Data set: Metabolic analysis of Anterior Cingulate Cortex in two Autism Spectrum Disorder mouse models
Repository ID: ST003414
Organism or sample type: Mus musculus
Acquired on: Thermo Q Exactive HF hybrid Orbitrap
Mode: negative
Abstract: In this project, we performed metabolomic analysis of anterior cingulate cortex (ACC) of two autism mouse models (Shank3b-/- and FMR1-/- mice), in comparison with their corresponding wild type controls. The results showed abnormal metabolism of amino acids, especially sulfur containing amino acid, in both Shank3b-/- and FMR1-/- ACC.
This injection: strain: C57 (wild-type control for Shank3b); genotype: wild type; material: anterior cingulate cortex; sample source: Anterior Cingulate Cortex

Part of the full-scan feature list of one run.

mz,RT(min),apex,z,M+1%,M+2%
188.0403,12.30,1.5e5,-,-,-
162.9401,12.30,1.4e5,-,-,-
155.0275,12.30,1.3e5,-,-,-
160.9438,12.30,9.9e4,-,-,-
192.0350,12.30,1.0e5,-,-,-
213.1502,12.31,4.7e5,1,11,-
446.1915,12.31,1.4e5,-,-,-
932.7038,12.31,1.3e5,-,-,-
1346.8971,12.31,9.3e4,-,-,-
160.9725,12.32,1.2e5,-,-,-
232.9353,12.32,1.1e5,-,-,-
228.9466,12.33,2.7e5,-,-,-
176.0204,12.33,2.2e5,-,-,-
169.1239,12.33,1.8e5,-,-,-
257.1766,12.33,1.1e5,-,-,-
236.0393,12.35,9.4e4,-,-,-
287.2235,12.36,3.6e5,1,20,-
241.1816,12.37,2.9e5,1,16,-
329.2343,12.37,2.1e5,-,-,-
310.2397,12.37,1.9e5,-,-,-
277.1816,12.38,2.5e5,1,18,-
285.2079,12.38,7.4e5,1,21,-
327.1645,12.39,3.7e5,1,17,-
219.1396,12.40,2.7e5,-,-,-
373.0458,12.40,1.1e5,-,-,-
115.9241,12.41,3.3e5,-,-,-
160.9392,12.41,2.6e5,-,-,-
116.9320,12.41,1.9e5,-,-,-
466.0918,12.41,1.4e5,2,70,-
175.0632,12.42,9.4e4,-,-,-
388.2717,12.43,1.3e5,-,-,-
473.2199,12.43,3.5e5,1,26,-
243.1972,12.43,3.2e5,-,-,-
215.1659,12.44,5.1e5,1,13,-
464.3031,12.45,1.3e5,1,35,-
323.1545,12.45,1.3e5,-,-,-
129.0926,12.45,1.1e5,-,-,-
339.1645,12.46,6.0e5,1,18,-
115.9163,12.46,1.7e5,-,-,-
384.9397,12.46,9.3e4,-,-,-
115.9172,12.46,1.5e5,-,-,-
227.1660,12.47,1.9e5,-,-,-
297.2079,12.47,1.9e5,-,-,-
160.9007,12.48,9.6e4,-,-,-
323.2237,12.49,6.5e5,1,21,-
115.9443,12.49,3.1e5,-,-,-
116.9525,12.49,1.7e5,-,-,-
383.9415,12.49,1.1e5,-,-,-
358.2972,12.49,7.4e5,1,21,-
331.2500,12.50,2.1e5,1,25,-
115.8979,12.50,3.2e5,-,-,-
211.1346,12.50,1.8e5,-,-,-
351.2186,12.51,5.5e5,1,23,-
391.2865,12.51,1.9e5,-,-,-
1473.2517,12.51,1.3e5,2,102,-
115.9239,12.53,3.2e5,-,-,-
160.9392,12.53,2.5e5,-,-,-
116.9313,12.53,1.7e5,-,-,-
309.2080,12.53,4.3e5,1,19,-
241.1816,12.53,3.0e5,1,17,-
115.9431,12.53,3.0e5,1,13,-
116.9511,12.53,1.7e5,-,-,-
160.9730,12.53,1.0e5,-,-,-
385.1666,12.54,1.0e5,-,-,-
277.1452,12.55,4.9e5,1,20,-
333.2082,12.55,1.5e5,-,-,-
315.1975,12.55,1.5e5,-,-,-
255.1973,12.56,4.0e5,1,18,-
285.2079,12.56,3.5e5,-,-,-
785.1753,12.56,2.1e5,1,39,-
267.1972,12.58,2.8e5,1,14,-
373.0458,12.58,1.3e5,-,-,-
268.1925,12.59,4.2e5,-,-,-
263.1329,12.61,3.8e5,1,12,-
417.2295,12.61,1.1e5,1,36,-
459.1918,12.62,1.6e5,-,-,-
311.2238,12.63,7.4e5,1,20,-
386.2559,12.63,3.0e5,-,-,-
243.1973,12.63,1.3e5,-,-,-
390.2408,12.63,2.6e5,-,-,-
269.1766,12.63,1.5e5,-,-,-
116.9346,12.63,1.0e5,-,-,-
287.2236,12.64,2.6e5,1,21,-
297.1174,12.64,3.1e5,1,22,-
308.2240,12.64,1.9e5,-,-,-
115.8987,12.65,3.4e5,-,-,-
116.9065,12.65,1.9e5,-,-,-
349.2029,12.65,4.5e5,1,24,-
115.9425,12.65,2.8e5,-,-,-
277.1815,12.65,1.6e5,-,-,-
473.3936,12.65,1.3e5,-,-,-
286.0426,12.65,9.9e4,-,-,-
196.0265,12.66,2.3e5,-,-,-
336.2271,12.66,1.6e5,-,-,-
229.9431,12.67,9.9e5,-,-,-
260.0460,12.67,6.7e5,-,-,-
183.1395,12.67,4.9e5,1,14,-
199.8515,12.67,4.1e5,-,-,-
513.1238,12.67,2.9e5,1,37,-
447.1356,12.67,2.9e5,1,18,-
